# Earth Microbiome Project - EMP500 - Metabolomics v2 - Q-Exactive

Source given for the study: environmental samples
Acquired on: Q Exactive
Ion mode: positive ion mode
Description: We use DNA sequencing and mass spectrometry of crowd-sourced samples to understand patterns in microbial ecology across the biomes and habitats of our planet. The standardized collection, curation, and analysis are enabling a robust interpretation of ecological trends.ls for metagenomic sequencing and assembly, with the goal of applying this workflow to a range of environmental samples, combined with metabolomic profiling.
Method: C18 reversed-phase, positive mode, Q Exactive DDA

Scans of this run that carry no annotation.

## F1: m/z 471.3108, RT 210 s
81.070 (538), 93.070 (766), 95.086 (884), 99.080 (435), 105.070 (461), 107.085 (999), 109.065 (429), 109.101 (818), 111.080 (349), 119.086 (880), 121.101 (790), 123.081 (488), 131.085 (466), 133.101 (757), 135.117 (457), 145.101 (715), 147.117 (597), 157.101 (470), 159.117 (626), 161.096 (471), 161.133 (543), 171.117 (563), 173.133 (952), 175.111 (417), 175.147 (340), 183.116 (306), 185.133 (637), 187.112 (321), 187.148 (498), 197.132 (392), 199.148 (322), 201.126 (331), 211.148 (331), 271.209 (383), 283.171 (304), 453.293 (505)

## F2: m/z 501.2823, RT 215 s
81.070 (68), 93.070 (58), 95.049 (46), 95.086 (120), 99.044 (41), 105.070 (65), 107.086 (139), 109.065 (84), 109.101 (107), 111.080 (51), 119.086 (87), 121.101 (93), 123.080 (86), 125.096 (53), 131.085 (45), 133.101 (91), 135.080 (65), 137.096 (63), 145.101 (66), 147.117 (42), 149.095 (64), 157.101 (54), 159.117 (87), 161.096 (83), 161.132 (46), 163.111 (65), 171.117 (46), 173.132 (69), 179.106 (42), 185.132 (58), 187.111 (61), 187.147 (62), 189.126 (60), 201.126 (58), 483.309 (57), 501.280 (999)

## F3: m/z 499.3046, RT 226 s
81.070 (567), 83.049 (354), 93.070 (457), 95.085 (920), 105.070 (564), 107.086 (999), 109.065 (364), 109.101 (521), 119.086 (916), 121.101 (817), 123.080 (500), 133.101 (650), 135.080 (339), 135.117 (421), 145.101 (712), 147.080 (365), 147.117 (452), 157.101 (544), 159.117 (719), 161.096 (444), 161.133 (621), 163.111 (387), 171.117 (526), 173.132 (979), 175.148 (531), 185.132 (610), 187.148 (489), 201.128 (657), 203.143 (608), 213.127 (603), 229.123 (418), 231.138 (832), 247.132 (378), 249.147 (523), 463.284 (479), 481.297 (845)

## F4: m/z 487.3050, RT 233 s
69.070 (361), 81.070 (708), 93.070 (533), 95.085 (893), 97.065 (456), 105.070 (535), 107.086 (999), 109.065 (440), 109.101 (988), 111.080 (395), 119.086 (877), 121.101 (879), 123.080 (566), 123.117 (363), 125.096 (419), 133.101 (655), 135.080 (521), 135.117 (620), 137.096 (389), 145.101 (622), 147.117 (543), 157.101 (407), 159.117 (726), 161.096 (425), 161.133 (423), 171.117 (471), 173.133 (638), 175.149 (374), 185.132 (447), 187.148 (421), 189.127 (415), 201.127 (429), 203.143 (445), 451.277 (448), 469.287 (569), 487.301 (891)

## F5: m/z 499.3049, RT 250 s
81.070 (223), 93.070 (247), 95.086 (354), 105.070 (239), 107.086 (394), 109.065 (235), 109.101 (283), 119.086 (452), 121.101 (313), 123.081 (307), 133.101 (323), 135.081 (177), 137.096 (183), 145.101 (311), 147.117 (267), 157.101 (216), 159.117 (250), 161.096 (253), 161.132 (204), 163.112 (188), 171.117 (260), 173.096 (178), 173.132 (303), 175.148 (253), 185.132 (289), 187.111 (192), 187.148 (294), 189.127 (183), 201.127 (265), 203.143 (212), 213.128 (196), 231.138 (243), 435.292 (217), 453.301 (275), 481.300 (410), 499.309 (999)

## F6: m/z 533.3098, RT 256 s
81.070 (273), 83.049 (207), 86.097 (153), 93.070 (205), 95.049 (170), 95.085 (335), 97.065 (177), 99.044 (202), 107.086 (349), 109.065 (309), 109.101 (259), 119.086 (305), 121.101 (263), 123.080 (217), 125.096 (198), 133.101 (165), 135.080 (204), 145.101 (244), 147.081 (163), 147.117 (144), 149.096 (260), 159.117 (188), 161.096 (171), 163.112 (149), 171.116 (159), 173.133 (206), 175.111 (162), 187.111 (296), 187.148 (165), 189.128 (158), 203.106 (150), 205.122 (143), 281.137 (147), 487.303 (191), 515.303 (317), 533.311 (999)

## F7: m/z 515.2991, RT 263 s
81.070 (507), 93.070 (600), 95.049 (362), 95.086 (747), 99.044 (365), 105.070 (584), 107.085 (862), 109.065 (770), 109.101 (801), 111.080 (444), 119.085 (695), 121.065 (444), 121.101 (859), 123.080 (345), 125.096 (429), 133.101 (607), 135.080 (532), 135.117 (400), 137.096 (413), 145.101 (496), 147.080 (377), 149.096 (610), 157.101 (355), 159.117 (434), 161.096 (527), 161.133 (378), 163.112 (343), 171.117 (396), 173.096 (346), 173.132 (528), 175.112 (461), 187.112 (354), 189.127 (350), 451.285 (413), 469.292 (409), 497.285 (999)

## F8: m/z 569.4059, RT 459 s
67.055 (72), 69.070 (44), 81.070 (81), 90.976 (51), 93.070 (87), 95.085 (161), 97.065 (49), 107.086 (67), 109.101 (101), 119.086 (75), 121.102 (68), 125.097 (61), 131.086 (76), 133.102 (56), 135.117 (51), 149.096 (48), 149.131 (48), 159.116 (56), 161.133 (54), 257.153 (46), 259.168 (53), 275.775 (46), 349.200 (60), 365.330 (54), 369.239 (67), 427.277 (74), 437.264 (132), 569.399 (999)

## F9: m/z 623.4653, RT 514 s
57.070 (68), 81.070 (122), 93.070 (103), 95.085 (156), 109.102 (91), 121.101 (87), 181.122 (183), 220.882 (69), 335.218 (102), 559.788 (80), 605.456 (98), 623.466 (999)

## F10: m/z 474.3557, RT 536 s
179.031 (125), 196.058 (999), 474.357 (101)

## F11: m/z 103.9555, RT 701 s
60.081 (161), 62.929 (999)
